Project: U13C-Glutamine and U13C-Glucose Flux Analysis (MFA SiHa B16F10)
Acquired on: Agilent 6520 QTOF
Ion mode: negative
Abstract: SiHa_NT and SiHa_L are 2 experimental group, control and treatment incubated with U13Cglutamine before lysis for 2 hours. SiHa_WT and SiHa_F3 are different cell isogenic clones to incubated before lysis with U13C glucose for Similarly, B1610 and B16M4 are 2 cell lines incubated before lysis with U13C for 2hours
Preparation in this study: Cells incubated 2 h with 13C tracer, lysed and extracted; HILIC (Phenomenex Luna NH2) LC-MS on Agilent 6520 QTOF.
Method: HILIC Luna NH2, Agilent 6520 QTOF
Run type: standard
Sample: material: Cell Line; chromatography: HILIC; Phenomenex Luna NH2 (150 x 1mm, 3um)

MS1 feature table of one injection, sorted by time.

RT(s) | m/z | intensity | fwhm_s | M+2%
1069 | 496.289 | 1.1e3 | 24 | -
1070 | 450.320 | 1.0e3 | 12 | -
1071 | 275.881 | 2.1e3 | 140 | -
1071 | 866.007 | 1.6e3 | 65 | -
1071 | 345.012 | 1.4e3 | 38 | -
1071 | 495.294 | 1.3e3 | 80 | -
1071 | 408.283 | 1.1e3 | 104 | -
1073 | 498.314 | 2.1e3 | 50 | -
1073 | 289.908 | 1.2e3 | 27 | -
1073 | 235.922 | 1.1e3 | 32 | -
1073 | 339.890 | 9.9e2 | 30 | -
1073 | 295.158 | 9.9e2 | 16 | -
1074 | 594.776 | 1.8e3 | 20 | -
1074 | 325.020 | 1.2e3 | 79 | -
1074 | 612.786 | 1.1e3 | 21 | -
1075 | 449.293 | 1.0e3 | 21 | -
1076 | 428.256 | 1.4e3 | 43 | -
1076 | 330.994 | 1.2e3 | 11 | -
1076 | 508.812 | 1.1e3 | 24 | -
1077 | 480.291 | 1.2e3 | 14 | -
1078 | 476.841 | 1.9e3 | 80 | -
1078 | 956.975 | 1.0e3 | 109 | -
1081 | 442.866 | 2.1e3 | 103 | -
1083 | 473.292 | 1.1e3 | 11 | -
1084 | 475.843 | 2.5e3 | 131 | -
1084 | 398.864 | 2.0e3 | 45 | -
1085 | 312.985 | 2.4e3 | 16 | -
1085 | 487.290 | 1.5e3 | 164 | -
1086 | 483.292 | 1.3e3 | 16 | -
1087 | 480.285 | 1.3e3 | 65 | -
1088 | 492.801 | 2.1e3 | 158 | -
1088 | 271.084 | 1.6e3 | 8 | -
1088 | 207.069 | 1.2e3 | 43 | -
1088 | 423.274 | 1.0e3 | 125 | -
1089 | 257.071 | 2.1e3 | 48 | -
1089 | 523.325 | 1.3e3 | 70 | -
1089 | 1040.038 | 1.1e3 | 38 | -
1089 | 266.152 | 1.0e3 | 16 | -
1090 | 499.305 | 1.4e3 | 33 | -
1090 | 705.994 | 1.0e3 | 20 | -
1090 | 318.890 | 9.8e2 | 11 | -
1093 | 552.796 | 1.8e3 | 11 | -
1095 | 276.882 | 1.5e3 | 7 | -
1095 | 511.298 | 9.7e2 | 10 | -
1096 | 395.869 | 2.3e3 | 99 | -
1097 | 866.015 | 1.2e3 | 7 | -
1097 | 368.183 | 9.5e2 | 55 | -
1098 | 271.887 | 1.1e3 | 53 | -
1098 | 296.884 | 9.5e2 | 19 | -
1099 | 413.828 | 2.5e3 | 37 | -
1099 | 581.368 | 1.1e3 | 49 | -
1099 | 612.784 | 1.1e3 | 10 | -
1101 | 414.856 | 2.2e3 | 18 | -
1101 | 957.971 | 1.7e3 | 51 | -
1102 | 210.932 | 1.8e3 | 72 | -
1103 | 271.083 | 1.8e3 | 16 | -
1103 | 276.879 | 1.6e3 | 30 | -
1103 | 390.967 | 1.3e3 | 43 | -
1103 | 295.156 | 9.9e2 | 8 | -
1104 | 456.832 | 2.2e3 | 164 | -
1104 | 253.021 | 1.7e3 | 64 | -
1104 | 346.877 | 9.7e2 | 9 | -
1104 | 629.749 | 9.5e2 | 132 | -
1104 | 449.285 | 9.4e2 | 12 | -
1105 | 432.834 | 2.4e3 | 130 | 15
1105 | 330.997 | 1.6e3 | 136 | -
1105 | 551.774 | 1.4e3 | 51 | -
1105 | 345.013 | 1.3e3 | 19 | -
1105 | 145.941 | 1.2e3 | 165 | -
1106 | 239.914 | 1.4e3 | 95 | -
1107 | 1001.921 | 1.5e3 | 103 | -
1107 | 454.268 | 1.5e3 | 20 | -
1107 | 318.890 | 1.1e3 | 25 | -
1109 | 499.308 | 1.0e3 | 23 | -
1111 | 431.836 | 2.5e3 | 46 | -
1111 | 253.020 | 1.6e3 | 23 | -
1111 | 193.908 | 1.6e3 | 154 | -
1111 | 511.292 | 1.5e3 | 25 | -
1112 | 256.960 | 1.3e3 | 69 | -
1112 | 533.812 | 1.0e3 | 40 | -
1113 | 312.987 | 2.4e3 | 53 | -
1113 | 346.881 | 1.1e3 | 8 | -
1113 | 207.071 | 1.0e3 | 10 | -
1114 | 346.877 | 1.2e3 | 22 | -
1114 | 508.815 | 1.2e3 | 13 | -
1115 | 373.867 | 1.4e3 | 47 | -
1116 | 498.314 | 2.4e3 | 72 | -
1117 | 483.295 | 1.4e3 | 25 | -
1117 | 253.024 | 1.2e3 | 16 | -
1119 | 540.357 | 1.2e3 | 8 | -
1122 | 278.929 | 1.0e3 | 11 | -
1123 | 398.862 | 1.9e3 | 13 | -
1125 | 514.332 | 2.2e3 | 11 | -
1125 | 866.015 | 1.3e3 | 22 | -
1125 | 268.900 | 1.0e3 | 56 | -
1126 | 968.009 | 2.5e3 | 171 | -
1126 | 492.804 | 1.8e3 | 9 | -
1126 | 483.297 | 1.5e3 | 23 | -
1126 | 612.787 | 1.0e3 | 94 | -
1132 | 373.867 | 1.1e3 | 73 | -
1132 | 278.927 | 9.7e2 | 31 | -
1133 | 321.867 | 1.5e3 | 20 | -
1133 | 552.799 | 1.5e3 | 8 | -
1133 | 276.880 | 1.3e3 | 18 | -
1133 | 345.010 | 1.0e3 | 13 | -
1133 | 318.886 | 9.6e2 | 11 | -
1134 | 345.014 | 1.0e3 | 27 | -
1135 | 398.867 | 1.7e3 | 11 | -
1136 | 431.835 | 2.3e3 | 106 | -
1137 | 552.804 | 1.5e3 | 19 | -
1137 | 207.071 | 1.1e3 | 29 | -
1137 | 515.335 | 9.4e2 | 44 | -
1138 | 454.268 | 1.3e3 | 19 | -
1140 | 414.856 | 1.9e3 | 6 | -
1140 | 444.865 | 1.4e3 | 184 | -
1141 | 511.299 | 1.1e3 | 23 | -
1141 | 495.294 | 1.1e3 | 36 | -
1142 | 480.287 | 1.1e3 | 20 | -
1142 | 385.211 | 1.1e3 | 26 | -
1143 | 628.746 | 1.6e3 | 65 | -
1143 | 473.296 | 1.2e3 | 57 | -
1144 | 496.285 | 1.1e3 | 84 | -
1145 | 1040.046 | 1.2e3 | 32 | -
1147 | 398.864 | 2.1e3 | 71 | -
1147 | 499.305 | 1.3e3 | 27 | -
1148 | 289.907 | 1.1e3 | 54 | -
1148 | 533.817 | 9.8e2 | 9 | -
1149 | 390.968 | 1.3e3 | 13 | -
1149 | 483.299 | 1.2e3 | 12 | -
1149 | 235.921 | 1.1e3 | 20 | -
1150 | 431.839 | 2.1e3 | 9 | -
1150 | 594.777 | 1.7e3 | 145 | -
1150 | 705.993 | 9.5e2 | 70 | -
1151 | 338.894 | 2.4e3 | 10 | -
1152 | 257.072 | 2.2e3 | 64 | -
1152 | 390.965 | 1.5e3 | 106 | -
1152 | 257.928 | 1.1e3 | 10 | -
1153 | 345.014 | 1.2e3 | 86 | -
1154 | 276.880 | 1.6e3 | 56 | -
1155 | 312.986 | 2.4e3 | 75 | -
1155 | 996.012 | 2.0e3 | 65 | -
1155 | 321.869 | 1.6e3 | 30 | -
1156 | 289.908 | 1.1e3 | 49 | -
1157 | 1040.040 | 1.2e3 | 118 | -
1157 | 235.924 | 1.1e3 | 63 | -
1160 | 414.859 | 2.3e3 | 13 | -
1160 | 483.296 | 1.5e3 | 136 | -
1160 | 508.813 | 1.1e3 | 76 | -
1160 | 425.290 | 9.7e2 | 93 | -
1163 | 480.289 | 1.3e3 | 8 | -
1164 | 442.867 | 2.1e3 | 89 | -
1165 | 454.271 | 1.4e3 | 67 | -
1167 | 476.841 | 1.7e3 | 22 | -
1167 | 536.809 | 1.5e3 | 102 | -
1167 | 496.281 | 1.1e3 | 29 | -
1168 | 296.886 | 9.5e2 | 13 | -
1169 | 480.284 | 1.3e3 | 64 | -
1169 | 156.945 | 1.0e3 | 78 | -
1170 | 365.889 | 1.3e3 | 77 | -
1171 | 515.336 | 9.5e2 | 33 | -
1172 | 339.123 | 9.5e2 | 23 | -
1174 | 552.799 | 1.6e3 | 38 | -
1176 | 346.879 | 1.2e3 | 116 | -
1176 | 449.290 | 1.0e3 | 39 | -
1177 | 253.021 | 1.4e3 | 122 | -
1178 | 287.911 | 2.0e3 | 62 | -
1178 | 449.295 | 9.8e2 | 17 | -
1179 | 499.305 | 1.0e3 | 16 | -
1180 | 414.860 | 2.1e3 | 15 | -
1180 | 866.007 | 1.4e3 | 98 | -
1181 | 271.086 | 1.8e3 | 113 | -
1181 | 295.889 | 1.5e3 | 29 | -
1181 | 256.963 | 1.1e3 | 11 | -
1182 | 551.775 | 1.5e3 | 54 | -
1182 | 155.946 | 1.2e3 | 10 | -
1184 | 395.871 | 1.9e3 | 32 | -
1184 | 321.868 | 1.4e3 | 51 | -
1184 | 247.043 | 9.8e2 | 42 | -
1186 | 513.312 | 1.4e3 | 9 | -
1186 | 155.949 | 9.7e2 | 6 | -
1192 | 397.861 | 2.1e3 | 9 | -
1192 | 312.984 | 1.8e3 | 13 | -
1192 | 257.926 | 9.8e2 | 32 | -
1194 | 414.856 | 1.9e3 | 15 | -
1194 | 275.882 | 1.7e3 | 46 | -
1194 | 511.293 | 1.3e3 | 53 | -
1194 | 454.272 | 1.2e3 | 24 | -
1194 | 207.069 | 1.1e3 | 10 | -
1195 | 476.842 | 1.6e3 | 62 | -
1195 | 365.889 | 1.4e3 | 35 | -
1195 | 487.289 | 1.3e3 | 10 | -
1195 | 155.946 | 1.2e3 | 17 | -
1195 | 408.282 | 1.0e3 | 58 | -
1196 | 257.071 | 1.9e3 | 37 | -
1196 | 318.891 | 1.1e3 | 41 | -
1197 | 414.863 | 1.9e3 | 13 | -
1197 | 395.869 | 1.9e3 | 45 | -
1198 | 239.915 | 1.2e3 | 46 | -
1201 | 533.811 | 9.5e2 | 36 | -
1202 | 491.806 | 2.1e3 | 5 | -
1203 | 235.923 | 9.5e2 | 24 | -
1204 | 1001.925 | 1.6e3 | 8 | -
1204 | 289.910 | 1.0e3 | 11 | -
1208 | 551.775 | 1.5e3 | 27 | -
1208 | 956.975 | 1.0e3 | 55 | -
1209 | 265.149 | 1.4e3 | 22 | -
1209 | 705.993 | 1.1e3 | 51 | -
1209 | 278.931 | 1.0e3 | 16 | -
1209 | 499.309 | 1.0e3 | 11 | -
1209 | 373.867 | 9.6e2 | 26 | -
1211 | 491.799 | 1.5e3 | 8 | -
1216 | 428.254 | 1.5e3 | 130 | -
1217 | 473.296 | 1.0e3 | 30 | -
1217 | 313.902 | 9.4e2 | 35 | -
1218 | 398.864 | 1.8e3 | 67 | -
1219 | 552.801 | 1.4e3 | 33 | -
1220 | 193.054 | 1.7e3 | 97 | -
1220 | 239.915 | 1.5e3 | 8 | -
1221 | 996.013 | 1.6e3 | 55 | -
1221 | 1001.921 | 1.4e3 | 61 | -
1221 | 289.907 | 1.1e3 | 8 | -
1222 | 508.814 | 1.1e3 | 31 | -
1223 | 480.287 | 1.1e3 | 28 | -
1223 | 511.292 | 9.7e2 | 22 | -
1224 | 535.814 | 1.3e3 | 16 | -
1224 | 330.999 | 1.1e3 | 20 | -
1226 | 287.912 | 1.8e3 | 84 | -
1227 | 454.270 | 1.4e3 | 23 | -
1227 | 156.945 | 1.0e3 | 36 | -
1228 | 498.318 | 1.8e3 | 10 | -
1228 | 207.069 | 1.1e3 | 37 | -
1232 | 275.882 | 1.5e3 | 28 | -
1232 | 239.914 | 1.1e3 | 46 | -
1232 | 449.290 | 1.0e3 | 42 | -
1234 | 628.747 | 1.7e3 | 72 | -
1234 | 492.805 | 1.4e3 | 7 | -
1234 | 540.354 | 1.1e3 | 22 | -
1235 | 431.833 | 2.2e3 | 18 | -
1235 | 339.122 | 9.7e2 | 25 | -
1235 | 278.929 | 9.4e2 | 27 | -
1236 | 414.864 | 2.1e3 | 8 | -
1236 | 428.255 | 1.2e3 | 60 | -
1237 | 552.795 | 1.3e3 | 11 | -
1238 | 498.314 | 1.9e3 | 71 | -
1238 | 312.984 | 1.8e3 | 18 | -
1238 | 473.843 | 1.4e3 | 12 | -
1239 | 475.843 | 2.0e3 | 63 | -
1239 | 256.960 | 1.4e3 | 71 | -
1239 | 365.890 | 1.2e3 | 49 | -
1241 | 456.830 | 1.7e3 | 17 | -
1243 | 275.883 | 1.5e3 | 33 | -
1243 | 499.310 | 1.1e3 | 24 | -
1244 | 346.880 | 1.1e3 | 25 | -
1245 | 492.800 | 1.7e3 | 35 | -
1246 | 476.841 | 1.6e3 | 47 | -
1247 | 321.869 | 1.4e3 | 128 | -
1247 | 293.044 | 9.4e2 | 20 | -
1248 | 552.804 | 1.3e3 | 7 | -
1249 | 259.922 | 1.0e3 | 26 | -
1250 | 257.927 | 9.9e2 | 18 | -
1251 | 551.780 | 9.7e2 | 10 | -
1252 | 473.847 | 1.4e3 | 70 | -
1252 | 295.888 | 1.2e3 | 41 | -
1253 | 397.867 | 2.0e3 | 24 | -
1253 | 431.838 | 2.0e3 | 16 | -
1254 | 373.866 | 9.6e2 | 31 | -
1255 | 454.270 | 1.5e3 | 34 | -
1255 | 473.299 | 1.2e3 | 24 | -
1255 | 511.291 | 1.1e3 | 43 | -
1255 | 956.983 | 1.0e3 | 14 | -
1256 | 271.086 | 1.7e3 | 24 | -
1256 | 257.932 | 9.7e2 | 8 | -
1259 | 498.316 | 2.1e3 | 24 | -
1260 | 533.813 | 1.3e3 | 37 | -
1261 | 491.802 | 2.2e3 | 92 | -
1261 | 330.998 | 1.1e3 | 33 | -
1262 | 480.286 | 1.3e3 | 68 | -
1264 | 456.834 | 2.0e3 | 33 | -
1264 | 413.825 | 1.8e3 | 10 | -
1264 | 276.879 | 1.4e3 | 83 | -
1265 | 551.779 | 1.2e3 | 9 | -
1265 | 450.312 | 9.4e2 | 9 | -
1266 | 487.290 | 1.2e3 | 35 | -
1266 | 256.963 | 1.2e3 | 11 | -
1267 | 257.072 | 2.2e3 | 67 | -
1267 | 432.835 | 1.9e3 | 88 | -
1267 | 318.888 | 9.7e2 | 33 | -
1268 | 806.988 | 1.3e3 | 48 | -
1268 | 390.966 | 1.1e3 | 39 | -
1268 | 473.293 | 1.1e3 | 21 | -
1268 | 235.922 | 1.1e3 | 21 | -
1269 | 535.806 | 1.6e3 | 7 | -
1269 | 454.265 | 1.0e3 | 6 | -
1270 | 552.799 | 1.4e3 | 9 | -
1270 | 612.784 | 9.7e2 | 13 | -
1270 | 408.280 | 9.5e2 | 36 | -
1271 | 271.084 | 1.7e3 | 10 | -
1272 | 498.310 | 1.7e3 | 25 | -
1272 | 193.907 | 1.2e3 | 7 | -
1274 | 499.304 | 1.0e3 | 9 | -
1275 | 442.867 | 1.8e3 | 56 | -
1275 | 210.932 | 1.7e3 | 106 | -
1275 | 552.805 | 1.6e3 | 8 | -
1275 | 330.999 | 1.3e3 | 67 | -
1275 | 454.273 | 1.2e3 | 12 | -
1276 | 193.056 | 1.2e3 | 11 | -
1277 | 413.832 | 1.7e3 | 16 | -
1277 | 253.022 | 1.3e3 | 33 | -
1277 | 289.909 | 1.0e3 | 94 | -
1278 | 866.006 | 1.4e3 | 114 | -
1278 | 508.810 | 1.2e3 | 38 | -
1278 | 705.991 | 1.1e3 | 23 | -
1279 | 155.946 | 1.1e3 | 5 | -
1281 | 414.856 | 2.0e3 | 15 | -
1281 | 967.999 | 2.0e3 | 13 | -
1282 | 431.836 | 1.8e3 | 16 | -
1282 | 628.754 | 1.5e3 | 10 | -
1282 | 536.813 | 1.0e3 | 16 | -
1283 | 475.844 | 1.7e3 | 30 | -
1285 | 345.016 | 1.1e3 | 36 | -
1286 | 551.773 | 1.4e3 | 83 | -
1286 | 511.297 | 9.5e2 | 30 | -
1287 | 312.984 | 2.1e3 | 25 | -
1287 | 256.960 | 1.1e3 | 79 | -
1288 | 257.067 | 1.7e3 | 14 | -
1289 | 535.809 | 1.7e3 | 45 | -
1289 | 287.910 | 1.4e3 | 23 | -
1289 | 454.266 | 1.1e3 | 14 | -
1290 | 449.291 | 9.6e2 | 54 | -
1291 | 456.833 | 1.9e3 | 113 | -
1291 | 431.831 | 1.9e3 | 5 | -
1291 | 594.776 | 1.8e3 | 61 | -
1291 | 210.934 | 1.4e3 | 9 | -
1291 | 612.790 | 1.1e3 | 26 | -
1292 | 442.864 | 1.8e3 | 23 | -
1293 | 957.971 | 1.6e3 | 77 | -
1294 | 498.315 | 1.7e3 | 57 | -
1294 | 473.843 | 1.3e3 | 17 | -
1296 | 483.298 | 1.2e3 | 26 | -
1296 | 365.890 | 1.2e3 | 69 | -
1296 | 444.863 | 1.1e3 | 56 | -
1297 | 193.053 | 1.6e3 | 14 | -
1298 | 295.889 | 1.2e3 | 38 | -
1298 | 499.306 | 9.6e2 | 28 | -
1299 | 275.882 | 1.5e3 | 44 | -
1299 | 495.301 | 9.4e2 | 11 | -
1300 | 540.352 | 1.5e3 | 47 | -
1303 | 454.270 | 1.2e3 | 58 | -
1304 | 413.829 | 2.0e3 | 70 | -
1304 | 996.016 | 1.6e3 | 44 | -
1304 | 345.014 | 1.1e3 | 43 | -
1304 | 508.815 | 1.1e3 | 36 | -
1304 | 496.284 | 1.0e3 | 101 | -
1306 | 536.807 | 1.3e3 | 41 | -
1308 | 193.909 | 1.3e3 | 66 | -
1310 | 475.842 | 2.2e3 | 107 | -
1311 | 491.802 | 1.9e3 | 38 | -
1311 | 287.914 | 1.5e3 | 48 | -
1312 | 338.897 | 2.2e3 | 69 | -
1312 | 287.910 | 1.9e3 | 22 | -
1312 | 233.064 | 1.1e3 | 11 | -
1314 | 594.777 | 1.4e3 | 50 | -
1314 | 957.979 | 1.2e3 | 8 | -
1315 | 257.927 | 1.1e3 | 13 | -
1316 | 999.927 | 1.4e3 | 37 | -
1317 | 442.868 | 1.8e3 | 28 | -
1317 | 390.967 | 1.3e3 | 16 | -
1319 | 483.301 | 1.1e3 | 10 | -
1319 | 259.920 | 9.8e2 | 15 | -
1320 | 511.298 | 1.1e3 | 28 | -
1320 | 155.948 | 1.0e3 | 45 | -
1321 | 968.009 | 2.5e3 | 69 | -
1321 | 1001.923 | 1.4e3 | 51 | -
1321 | 581.367 | 9.7e2 | 62 | -
1324 | 239.915 | 1.2e3 | 51 | -
1325 | 414.852 | 1.7e3 | 20 | -
1325 | 552.798 | 1.6e3 | 28 | -
1326 | 338.894 | 1.8e3 | 10 | -
1326 | 145.941 | 1.1e3 | 22 | -
1326 | 428.251 | 1.0e3 | 11 | -
1327 | 536.813 | 1.2e3 | 17 | -
1327 | 149.920 | 9.7e2 | 16 | -
1328 | 866.008 | 1.3e3 | 55 | -
1329 | 233.063 | 1.1e3 | 14 | -
1331 | 365.885 | 1.0e3 | 8 | -
1333 | 193.907 | 1.4e3 | 12 | -
1333 | 295.889 | 1.3e3 | 24 | -
1333 | 487.290 | 1.1e3 | 49 | -
1333 | 346.880 | 1.1e3 | 30 | -
1333 | 533.813 | 9.5e2 | 31 | -
1334 | 397.866 | 2.1e3 | 69 | -
1334 | 442.865 | 1.8e3 | 24 | -
1334 | 476.842 | 1.7e3 | 54 | -
1334 | 612.786 | 1.2e3 | 47 | -
1334 | 155.946 | 1.1e3 | 13 | -
1335 | 257.926 | 1.0e3 | 24 | -
1336 | 475.836 | 1.9e3 | 12 | -
1336 | 456.828 | 1.5e3 | 13 | -
1336 | 535.808 | 1.3e3 | 19 | -
1336 | 330.997 | 1.1e3 | 42 | -
